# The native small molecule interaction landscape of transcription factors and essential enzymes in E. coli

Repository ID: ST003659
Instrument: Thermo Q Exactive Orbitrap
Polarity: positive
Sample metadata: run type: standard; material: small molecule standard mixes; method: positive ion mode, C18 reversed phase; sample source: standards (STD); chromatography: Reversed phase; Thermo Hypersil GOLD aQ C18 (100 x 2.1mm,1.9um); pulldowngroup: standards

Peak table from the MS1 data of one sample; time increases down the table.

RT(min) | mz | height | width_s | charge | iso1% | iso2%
4.42 | 243.196 | 3.4e4 | 9 | - | - | -
4.44 | 209.190 | 1.1e5 | 10 | - | - | -
4.44 | 191.180 | 1.1e5 | 9 | - | - | -
4.44 | 287.222 | 1.0e5 | 5 | - | - | -
4.44 | 310.201 | 9.1e4 | 8 | - | - | -
4.44 | 431.247 | 7.4e4 | 5 | - | - | -
4.44 | 371.258 | 7.2e4 | 6 | - | - | -
4.44 | 177.164 | 4.7e4 | 23 | - | - | -
4.44 | 183.175 | 3.5e4 | 38 | - | - | -
4.44 | 353.232 | 3.5e4 | 33 | - | - | -
4.44 | 345.969 | 3.3e4 | 12 | - | - | -
4.44 | 387.216 | 2.7e4 | 8 | - | - | -
4.44 | 280.235 | 2.5e4 | 16 | - | - | -
4.44 | 192.979 | 2.4e4 | 21 | - | - | -
4.46 | 275.201 | 2.1e5 | 4 | - | - | -
4.46 | 243.211 | 2.0e5 | 4 | - | - | -
4.46 | 409.203 | 1.9e5 | 4 | 1 | 36 | -
4.46 | 247.169 | 1.9e5 | 5 | - | - | -
4.46 | 447.176 | 1.8e5 | 4 | 1 | 30 | 26
4.46 | 215.180 | 1.7e5 | 4 | - | - | -
4.46 | 465.186 | 1.6e5 | 5 | 1 | 25 | 34
4.46 | 443.224 | 1.6e5 | 4 | - | - | -
4.46 | 530.045 | 1.5e5 | 9 | 1 | 52 | -
4.46 | 301.216 | 1.5e5 | 7 | 1 | 27 | -
4.46 | 195.138 | 1.5e5 | 6 | - | - | -
4.46 | 461.235 | 1.4e5 | 4 | 1 | 31 | -
4.46 | 257.226 | 1.2e5 | 4 | - | - | -
4.46 | 477.252 | 1.2e5 | 5 | - | - | -
4.46 | 430.889 | 1.2e5 | 5 | - | - | -
4.46 | 175.148 | 1.2e5 | 4 | - | - | -
4.46 | 229.195 | 1.2e5 | 4 | - | - | -
4.46 | 221.154 | 1.2e5 | 7 | - | - | -
4.46 | 189.164 | 1.1e5 | 5 | - | - | -
4.46 | 373.274 | 1.1e5 | 4 | - | - | -
4.46 | 525.233 | 1.0e5 | 4 | - | - | -
4.46 | 520.249 | 1.0e5 | 4 | - | - | -
4.46 | 201.164 | 1.0e5 | 5 | - | - | -
4.46 | 261.185 | 9.6e4 | 5 | - | - | -
4.46 | 221.190 | 9.3e4 | 9 | - | - | -
4.46 | 161.132 | 9.1e4 | 5 | - | - | -
4.46 | 470.212 | 8.7e4 | 4 | - | - | -
4.46 | 447.296 | 8.6e4 | 4 | - | - | -
4.46 | 620.365 | 8.5e4 | 5 | - | - | -
4.46 | 432.885 | 8.4e4 | 4 | - | - | -
4.46 | 685.283 | 8.3e4 | 4 | - | - | -
4.46 | 410.190 | 7.7e4 | 4 | - | - | -
4.46 | 406.196 | 7.6e4 | 4 | - | - | -
4.46 | 473.241 | 7.4e4 | 4 | - | - | -
4.46 | 203.180 | 7.3e4 | 6 | - | - | -
4.46 | 433.204 | 7.0e4 | 4 | - | - | -
4.46 | 343.027 | 6.3e4 | 8 | - | - | -
4.46 | 428.891 | 6.2e4 | 4 | - | - | -
4.46 | 356.268 | 6.2e4 | 4 | - | - | -
4.46 | 536.199 | 6.1e4 | 5 | - | - | -
4.46 | 306.279 | 6.1e4 | 7 | - | - | -
4.46 | 463.273 | 5.8e4 | 4 | - | - | -
4.46 | 611.161 | 5.7e4 | 4 | - | - | -
4.46 | 277.110 | 5.1e4 | 8 | - | - | -
4.46 | 452.202 | 5.0e4 | 4 | - | - | -
4.46 | 297.258 | 4.8e4 | 4 | - | - | -
4.46 | 483.196 | 4.7e4 | 4 | - | - | -
4.46 | 541.155 | 4.6e4 | 5 | - | - | -
4.46 | 538.196 | 4.3e4 | 4 | - | - | -
4.46 | 638.183 | 4.3e4 | 4 | - | - | -
4.46 | 229.158 | 4.0e4 | 8 | - | - | -
4.46 | 379.247 | 4.0e4 | 22 | - | - | -
4.46 | 456.233 | 4.0e4 | 4 | - | - | -
4.46 | 389.269 | 4.0e4 | 7 | - | - | -
4.46 | 347.222 | 3.5e4 | 16 | - | - | -
4.46 | 289.180 | 3.4e4 | 14 | - | - | -
4.46 | 279.082 | 3.2e4 | 13 | - | - | -
4.46 | 231.138 | 2.8e4 | 12 | - | - | -
4.46 | 355.070 | 2.4e4 | 9 | - | - | -
4.47 | 318.301 | 2.1e5 | 11 | 1 | 21 | -
4.47 | 318.281 | 1.2e5 | 6 | - | - | -
4.47 | 263.094 | 1.1e5 | 5 | - | - | -
4.47 | 272.259 | 1.1e5 | 9 | - | - | -
4.47 | 254.248 | 7.0e4 | 6 | - | - | -
4.47 | 198.185 | 4.7e4 | 11 | - | - | -
4.47 | 365.231 | 4.2e4 | 28 | - | - | -
4.47 | 173.154 | 3.9e4 | 4 | - | - | -
4.47 | 453.860 | 2.4e4 | 19 | - | - | -
4.47 | 328.321 | 2.3e4 | 75 | - | - | -
4.49 | 237.055 | 1.6e5 | 23 | - | - | -
4.49 | 225.043 | 1.3e5 | 7 | - | - | -
4.49 | 260.045 | 1.2e5 | 25 | - | - | -
4.49 | 337.075 | 9.6e4 | 9 | - | - | -
4.49 | 211.169 | 7.5e4 | 45 | - | - | -
4.49 | 281.051 | 7.2e4 | 9 | - | - | -
4.49 | 227.022 | 5.7e4 | 6 | - | - | -
4.49 | 604.370 | 5.5e4 | 4 | - | - | -
4.49 | 224.063 | 5.1e4 | 4 | - | - | -
4.49 | 241.038 | 5.0e4 | 9 | - | - | -
4.49 | 298.082 | 3.4e4 | 9 | - | - | -
4.49 | 225.061 | 3.4e4 | 6 | - | - | -
4.49 | 295.929 | 2.8e4 | 21 | - | - | -
4.49 | 296.259 | 2.7e4 | 16 | - | - | -
4.51 | 450.379 | 2.1e5 | 6 | 1 | 24 | -
4.51 | 367.210 | 1.5e5 | 7 | - | - | -
4.51 | 418.111 | 9.0e4 | 7 | - | - | -
